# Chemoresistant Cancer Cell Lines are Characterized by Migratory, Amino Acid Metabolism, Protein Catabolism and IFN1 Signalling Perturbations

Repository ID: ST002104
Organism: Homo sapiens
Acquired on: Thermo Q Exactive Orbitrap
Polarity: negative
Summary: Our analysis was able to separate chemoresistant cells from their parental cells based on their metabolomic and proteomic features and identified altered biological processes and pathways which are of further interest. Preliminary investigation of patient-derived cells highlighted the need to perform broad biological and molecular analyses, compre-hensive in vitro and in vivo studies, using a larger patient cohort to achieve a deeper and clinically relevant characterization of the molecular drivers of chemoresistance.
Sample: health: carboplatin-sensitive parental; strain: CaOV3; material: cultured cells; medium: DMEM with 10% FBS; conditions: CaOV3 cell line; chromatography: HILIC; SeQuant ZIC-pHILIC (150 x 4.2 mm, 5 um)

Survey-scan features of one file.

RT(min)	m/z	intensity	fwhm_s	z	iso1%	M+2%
7.30	457.1096	2.1e6	13	-	-	-
7.30	1094.9851	1.6e6	15	1	103	-
7.30	546.4865	1.4e6	15	-	-	-
7.30	364.9919	1.2e6	15	3	72	-
7.30	257.0086	1.0e6	12	-	-	-
7.30	438.0542	8.6e5	15	-	-	-
7.30	242.0124	7.5e5	12	-	-	-
7.30	226.5330	7.0e5	10	-	-	-
7.30	379.1418	6.0e5	10	-	-	-
7.32	470.0266	3.5e6	15	1	42	61
7.32	271.0178	2.3e6	17	2	24	-
7.32	125.0239	1.7e6	13	-	-	-
7.32	226.5748	1.0e6	14	-	-	-
7.32	606.9614	9.9e5	19	-	-	-
7.32	558.9594	6.8e5	11	-	-	-
7.32	127.8822	6.5e5	13	-	-	-
7.32	226.5820	5.9e5	9	-	-	-
7.33	298.1554	2.3e6	15	1	22	-
7.33	547.9898	2.3e6	14	-	-	-
7.33	1096.9868	1.9e6	17	1	83	62
7.33	543.0428	1.0e6	14	1	29	56
7.33	1035.0677	6.6e5	13	1	70	55
7.33	1034.0658	6.2e5	11	-	-	-
7.33	228.5521	6.1e5	9	-	-	-
7.33	476.0923	5.8e5	14	-	-	-
7.35	517.0239	5.2e6	15	-	-	-
7.35	546.9891	1.8e6	15	2	107	-
7.35	909.2276	1.4e6	10	1	48	34
7.35	272.0169	1.2e6	15	-	-	-
7.35	549.4878	8.1e5	15	-	-	-
7.35	557.0893	7.0e5	14	1	38	-
7.35	1099.9837	6.3e5	15	1	71	-
7.36	1093.9830	9.2e5	14	-	-	-
7.36	605.9566	7.9e5	15	-	-	-
7.36	226.5703	7.8e5	10	-	-	-
7.36	560.9568	6.3e5	12	-	-	-
7.38	603.9566	7.4e5	15	-	-	-
7.38	365.9912	5.8e5	10	-	-	-
7.38	267.4774	5.6e5	21	-	-	-
7.39	685.2561	6.0e5	11	-	-	-
7.41	424.0914	2.5e6	15	1	23	9
7.44	657.3162	4.9e6	17	1	35	12
7.45	294.7991	2.2e6	9	-	-	-
7.45	292.8010	1.7e6	9	-	-	-
7.45	577.9524	1.6e6	26	-	-	-
7.45	296.7974	9.8e5	10	-	-	-
7.45	383.7314	8.0e5	7	-	-	-
7.45	846.5846	5.6e5	40	-	-	-
7.47	283.8008	2.2e6	15	-	-	-
7.47	578.9451	1.4e6	26	-	-	-
7.47	372.7333	7.5e5	9	-	-	-
7.47	580.9483	6.0e5	21	-	-	-
7.47	385.7300	5.9e5	5	-	-	-
7.48	287.7971	1.4e6	15	-	-	-
7.48	374.7314	1.3e6	10	-	-	-
7.48	376.7296	9.4e5	8	-	-	-
7.48	883.4852	9.1e5	11	1	58	19
7.50	216.8299	4.5e6	21	-	-	-
7.50	303.7647	4.1e6	13	1	3	62
7.50	285.7990	3.5e6	13	-	-	-
7.50	301.7668	2.7e6	10	-	-	-
7.50	392.6973	1.7e6	8	-	-	-
7.50	394.6952	1.6e6	8	-	-	-
7.50	198.8646	1.4e6	16	-	-	-
7.50	483.6276	1.0e6	6	-	-	-
7.50	481.6295	9.1e5	5	-	-	-
7.50	390.6993	8.8e5	9	-	-	-
7.50	307.7607	7.4e5	11	-	-	-
7.50	396.6931	6.2e5	10	-	-	-
7.50	485.6260	5.7e5	7	-	-	-
7.50	465.6623	5.7e5	6	-	-	-
7.51	147.0660	4.7e6	19	1	8	-
7.51	576.9458	1.0e6	28	-	-	-
7.51	218.8278	5.4e5	21	-	-	-
7.53	138.0558	1.2e6	26	-	-	-
7.53	152.0350	6.2e5	12	-	-	-
7.55	246.0075	5.3e5	16	-	-	-
7.56	157.9914	1.0e6	12	-	-	-
7.56	208.8838	5.5e5	18	-	-	-
7.58	514.3241	3.8e6	64	-	-	-
7.58	494.5916	9.2e5	15	-	-	-
7.59	563.5600	1.5e6	20	-	-	-
7.59	561.5617	1.4e6	20	-	-	-
7.59	492.5936	1.3e6	21	-	-	-
7.59	565.5582	1.3e6	20	-	-	-
7.59	490.5956	1.2e6	20	-	-	-
7.59	210.8820	5.8e5	19	-	-	-
7.61	219.8475	9.3e5	16	-	-	-
7.61	137.0353	7.6e5	15	-	-	-
7.61	193.0616	5.5e5	9	-	-	-
7.62	476.6254	2.9e6	71	-	-	-
7.62	267.0903	2.1e6	13	-	-	-
7.62	217.8498	7.2e5	22	-	-	-
7.62	365.7309	7.1e5	78	-	-	-
7.62	567.5560	5.5e5	20	-	-	-
7.64	474.6275	4.8e6	72	-	-	-
7.64	472.6295	4.5e6	73	-	-	-
7.64	470.6314	1.8e6	69	-	-	-
7.64	133.0415	9.8e5	12	-	-	-
7.64	188.0560	5.5e5	44	-	-	-
